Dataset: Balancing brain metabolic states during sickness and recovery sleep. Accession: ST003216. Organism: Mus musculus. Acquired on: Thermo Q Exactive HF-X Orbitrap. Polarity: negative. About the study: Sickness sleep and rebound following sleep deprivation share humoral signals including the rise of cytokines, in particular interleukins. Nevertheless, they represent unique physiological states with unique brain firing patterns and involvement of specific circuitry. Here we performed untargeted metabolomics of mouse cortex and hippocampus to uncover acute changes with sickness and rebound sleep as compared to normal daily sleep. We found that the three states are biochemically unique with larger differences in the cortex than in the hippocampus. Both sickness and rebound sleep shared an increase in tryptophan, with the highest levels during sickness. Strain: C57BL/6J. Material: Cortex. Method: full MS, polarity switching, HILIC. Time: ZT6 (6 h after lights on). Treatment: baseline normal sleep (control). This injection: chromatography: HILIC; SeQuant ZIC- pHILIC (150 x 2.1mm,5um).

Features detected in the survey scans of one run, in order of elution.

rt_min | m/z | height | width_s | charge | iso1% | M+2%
17.28 | 143.1076 | 3.0e6 | 6 | - | - | -
17.28 | 219.1753 | 2.8e6 | 12 | - | - | -
17.28 | 212.9125 | 1.3e6 | 9 | - | - | -
17.28 | 724.8322 | 5.8e5 | 105 | - | - | -
17.34 | 157.9493 | 3.8e5 | 151 | - | - | -
17.36 | 89.0243 | 1.1e6 | 16 | - | - | -
17.37 | 157.1233 | 3.8e6 | 72 | - | - | -
17.37 | 143.1076 | 3.0e6 | 7 | - | - | -
17.39 | 238.8916 | 8.7e5 | 120 | - | - | -
17.45 | 73.0294 | 1.9e6 | 30 | - | - | -
17.45 | 96.9695 | 1.6e6 | 6 | - | - | -
17.45 | 174.9523 | 1.0e6 | 29 | - | - | -
17.47 | 174.9378 | 8.4e5 | 8 | - | - | -
17.49 | 157.1232 | 3.7e6 | 12 | - | - | -
17.49 | 87.0450 | 3.4e6 | 14 | - | - | -
17.49 | 219.1753 | 2.5e6 | 7 | - | - | -
17.49 | 84.0090 | 1.6e6 | 8 | - | - | -
17.49 | 174.9434 | 2.8e5 | 29 | - | - | -
17.49 | 174.9686 | 2.8e5 | 7 | - | - | -
17.51 | 212.9125 | 9.2e5 | 48 | - | - | -
17.54 | 128.0352 | 2.8e6 | 8 | - | - | -
17.54 | 115.0399 | 9.7e5 | 149 | - | - | -
17.54 | 89.0243 | 9.6e5 | 10 | - | - | -
17.58 | 78.9590 | 3.1e6 | 8 | - | - | -
17.58 | 94.9901 | 2.1e6 | 6 | - | - | -
17.58 | 216.9252 | 7.3e5 | 68 | - | - | -
17.60 | 138.0195 | 3.7e6 | 17 | - | - | -
17.60 | 73.0294 | 1.8e6 | 9 | - | - | -
17.60 | 174.9635 | 3.1e5 | 10 | - | - | -
17.60 | 256.2362 | 2.9e5 | 5 | - | - | -
17.62 | 96.9695 | 1.6e6 | 34 | - | - | -
17.62 | 166.9936 | 1.5e6 | 37 | - | - | -
17.64 | 176.9358 | 3.3e5 | 151 | - | - | -
17.66 | 129.0920 | 2.3e6 | 26 | - | - | -
17.71 | 115.0763 | 4.4e6 | 14 | - | - | -
17.71 | 89.0243 | 1.1e6 | 15 | - | - | -
17.73 | 93.0345 | 3.8e6 | 8 | - | - | -
17.73 | 138.0195 | 3.7e6 | 7 | - | - | -
17.73 | 171.1390 | 1.3e6 | 18 | - | - | -
17.73 | 550.8302 | 5.3e5 | 118 | - | - | -
17.73 | 878.8139 | 2.8e5 | 92 | - | - | -
17.75 | 174.9521 | 1.0e6 | 21 | - | - | -
17.77 | 101.0607 | 4.2e6 | 11 | - | - | -
17.77 | 87.0451 | 3.0e6 | 14 | - | - | -
17.77 | 175.9598 | 1.5e6 | 156 | - | - | -
17.79 | 350.9083 | 2.9e5 | 39 | - | - | -
17.81 | 93.0345 | 3.6e6 | 9 | - | - | -
17.81 | 196.9385 | 3.4e6 | 5 | - | - | -
17.81 | 219.1753 | 2.6e6 | 6 | - | - | -
17.81 | 174.9751 | 9.1e5 | 38 | - | - | -
17.81 | 332.9100 | 4.3e5 | 138 | - | - | -
17.82 | 128.0352 | 2.7e6 | 16 | - | - | -
17.82 | 94.9902 | 2.4e6 | 5 | - | - | -
17.82 | 73.0294 | 1.9e6 | 19 | - | - | -
17.82 | 93.0012 | 8.0e5 | 24 | - | - | -
17.82 | 713.8405 | 2.7e5 | 109 | - | - | -
17.86 | 94.9904 | 2.1e6 | 3 | - | - | -
17.86 | 174.9372 | 8.6e5 | 29 | - | - | -
17.88 | 219.1753 | 2.7e6 | 10 | - | - | -
17.90 | 101.0607 | 4.1e6 | 7 | - | - | -
17.90 | 138.0195 | 3.7e6 | 8 | - | - | -
17.90 | 143.1076 | 2.9e6 | 10 | - | - | -
17.90 | 84.0090 | 1.4e6 | 12 | 1 | 5 | -
17.90 | 89.0243 | 1.2e6 | 14 | - | - | -
17.90 | 156.9430 | 3.1e5 | 10 | - | - | -
17.92 | 121.0294 | 3.9e6 | 19 | - | - | -
17.92 | 78.9590 | 3.2e6 | 7 | - | - | -
17.92 | 351.9239 | 9.4e5 | 143 | - | - | -
17.92 | 216.9252 | 7.5e5 | 20 | - | - | -
17.92 | 156.9425 | 3.0e5 | 26 | - | - | -
17.96 | 174.9610 | 9.8e5 | 103 | - | - | -
17.96 | 350.9332 | 2.8e5 | 106 | - | - | -
17.98 | 156.9481 | 8.0e5 | 5 | - | - | -
18.01 | 101.0607 | 3.8e6 | 8 | - | - | -
18.03 | 93.0345 | 3.8e6 | 5 | - | - | -
18.03 | 78.9590 | 3.2e6 | 7 | - | - | -
18.03 | 87.0451 | 3.1e6 | 37 | - | - | -
18.03 | 73.0294 | 1.8e6 | 7 | - | - | -
18.03 | 171.1390 | 1.3e6 | 15 | - | - | -
18.03 | 87.7311 | 3.3e5 | 146 | - | - | -
18.03 | 801.8227 | 3.0e5 | 74 | - | - | -
18.05 | 138.0195 | 3.7e6 | 9 | - | - | -
18.05 | 143.1076 | 3.0e6 | 5 | - | - | -
18.05 | 392.8768 | 1.3e6 | 146 | - | - | -
18.05 | 726.7938 | 1.1e6 | 103 | 1 | 11 | 7
18.05 | 702.8494 | 7.2e5 | 114 | 1 | 6 | -
18.07 | 128.0352 | 2.7e6 | 17 | - | - | -
18.07 | 176.9606 | 1.6e6 | 77 | - | - | -
18.07 | 106.0409 | 6.9e5 | 5 | - | - | -
18.09 | 73.0294 | 1.9e6 | 16 | - | - | -
18.09 | 112.0515 | 1.3e6 | 42 | - | - | -
18.09 | 151.0400 | 6.7e5 | 77 | - | - | -
18.09 | 350.9078 | 2.7e5 | 12 | - | - | -
18.11 | 174.9754 | 9.1e5 | 46 | - | - | -
18.14 | 219.1753 | 2.8e6 | 9 | - | - | -
18.14 | 84.0090 | 1.4e6 | 15 | - | - | -
18.14 | 156.9497 | 2.7e5 | 60 | - | - | -
18.16 | 143.1076 | 3.0e6 | 11 | - | - | -
18.16 | 196.9385 | 2.7e6 | 12 | - | - | -
18.18 | 128.0352 | 2.8e6 | 7 | - | - | -
